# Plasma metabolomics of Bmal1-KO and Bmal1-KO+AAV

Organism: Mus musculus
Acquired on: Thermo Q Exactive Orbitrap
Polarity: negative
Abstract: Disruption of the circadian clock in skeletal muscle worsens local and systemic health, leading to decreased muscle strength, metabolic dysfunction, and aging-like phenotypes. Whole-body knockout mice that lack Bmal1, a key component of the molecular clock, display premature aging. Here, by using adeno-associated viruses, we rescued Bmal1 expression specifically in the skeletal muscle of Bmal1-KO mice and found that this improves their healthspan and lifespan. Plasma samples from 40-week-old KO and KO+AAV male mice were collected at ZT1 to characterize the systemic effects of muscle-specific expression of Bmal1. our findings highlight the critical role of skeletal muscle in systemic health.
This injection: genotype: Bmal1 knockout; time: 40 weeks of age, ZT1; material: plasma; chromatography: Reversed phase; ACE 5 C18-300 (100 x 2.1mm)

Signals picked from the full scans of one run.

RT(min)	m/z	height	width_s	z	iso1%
4.73	341.060	1.4e5	7	-	-
4.74	265.041	1.6e5	7	-	-
4.74	111.020	1.2e5	8	-	-
4.75	263.044	5.4e5	7	-	-
4.81	198.936	1.7e5	162	-	-
4.85	211.072	1.2e5	7	-	-
4.89	199.072	1.1e5	10	1	9
4.97	174.002	1.1e5	23	-	-
4.97	199.022	1.9e5	6	-	-
4.98	217.119	1.6e5	11	-	-
5.07	242.943	1.4e5	158	-	-
5.11	127.040	1.2e5	7	1	8
5.19	229.069	1.7e5	7	-	-
5.20	257.100	1.5e5	5	-	-
5.21	185.043	7.5e5	7	1	7
5.21	253.030	1.0e5	7	-	-
5.22	197.057	1.5e5	8	1	9
5.40	179.056	8.4e5	1	1	7
5.40	217.029	6.3e5	1	-	-
5.40	343.994	4.0e5	1	1	16
5.40	225.061	2.7e5	1	1	8
5.40	160.842	1.7e5	1	-	-
5.40	162.839	1.6e5	1	-	-
5.40	119.035	1.1e5	1	-	-
5.40	92.927	1.0e5	1	-	-
5.62	185.043	3.3e5	7	-	-
5.62	197.056	1.1e5	8	-	-
5.68	177.077	1.0e5	6	1	10
5.70	235.082	3.0e5	7	1	10
5.81	202.072	1.0e5	5	-	-
5.82	138.056	1.1e5	5	-	-
5.90	185.043	4.6e5	8	-	-
5.90	286.093	2.1e5	4	1	16
5.90	145.050	1.5e5	6	1	7
5.93	218.997	2.0e5	6	-	-
5.95	273.145	1.3e5	3	-	-
5.97	188.093	4.6e5	4	1	9
5.97	87.045	1.0e5	4	-	-
5.98	88.004	1.1e5	12	-	-
5.98	199.025	1.7e5	5	-	-
6.00	253.083	4.9e5	4	1	12
6.00	267.096	1.9e5	3	1	11
6.00	102.956	8.3e5	1	-	-
6.00	94.925	7.2e5	1	-	-
6.00	179.056	7.2e5	2	1	6
6.00	217.029	3.2e5	1	-	-
6.00	104.954	2.9e5	1	-	-
6.00	225.061	2.6e5	2	1	10
6.00	343.994	1.6e5	2	-	-
6.00	128.960	1.2e5	158	-	-
6.01	267.073	4.2e5	3	1	11
6.01	268.049	1.3e5	3	1	10
6.02	248.960	1.8e5	158	-	-
6.04	204.981	3.5e5	7	-	-
6.04	180.973	3.1e5	159	-	-
6.04	92.927	1.6e5	1	-	-
6.05	248.005	1.8e5	4	1	9
6.07	197.057	5.1e5	3	1	8
6.07	392.060	2.8e5	3	1	15
6.07	224.999	1.2e5	16	1	6
6.11	88.004	1.3e5	9	-	-
6.12	208.065	1.6e5	3	-	-
6.13	257.079	2.5e5	3	1	10
6.13	375.140	1.9e5	2	1	17
6.13	215.103	1.3e5	4	1	9
6.13	303.083	1.0e5	3	1	12
6.14	253.030	3.9e5	5	1	8
6.14	247.013	1.3e5	4	1	9
6.14	218.997	1.1e5	4	-	-
6.14	71.049	1.4e5	4	-	-
6.15	229.069	4.7e5	5	-	-
6.15	87.045	3.5e5	4	1	4
6.15	202.033	2.2e5	5	-	-
6.16	175.014	3.8e5	4	-	-
6.16	297.119	3.2e5	1	1	11
6.16	343.994	3.0e5	1	-	-
6.16	160.842	1.4e5	2	-	-
6.16	177.011	1.0e5	4	1	5
6.17	92.928	6.5e5	1	-	-
6.17	94.925	4.2e5	1	-	-
6.18	128.035	7.3e5	3	1	6
6.18	244.026	3.4e5	3	1	9
6.19	396.032	1.2e5	2	1	13
6.19	188.093	3.5e5	3	1	9
6.19	326.051	2.5e5	3	1	14
6.20	92.928	2.9e5	1	-	-
6.20	94.925	1.9e5	1	-	-
6.21	199.022	1.6e5	4	1	6
6.22	215.033	6.9e5	1	-	-
6.22	217.029	2.1e5	1	-	-
6.22	343.994	1.7e5	1	-	-
6.23	201.034	2.0e5	4	-	-
6.23	92.927	1.3e5	1	-	-
6.23	343.162	1.0e5	2	1	19
6.24	276.085	1.6e5	2	-	-
6.25	217.029	7.5e5	1	-	-
6.25	102.956	6.7e5	1	-	-
6.25	92.928	6.5e5	1	-	-
6.25	94.925	4.3e5	1	-	-
6.25	343.994	3.4e5	1	-	-
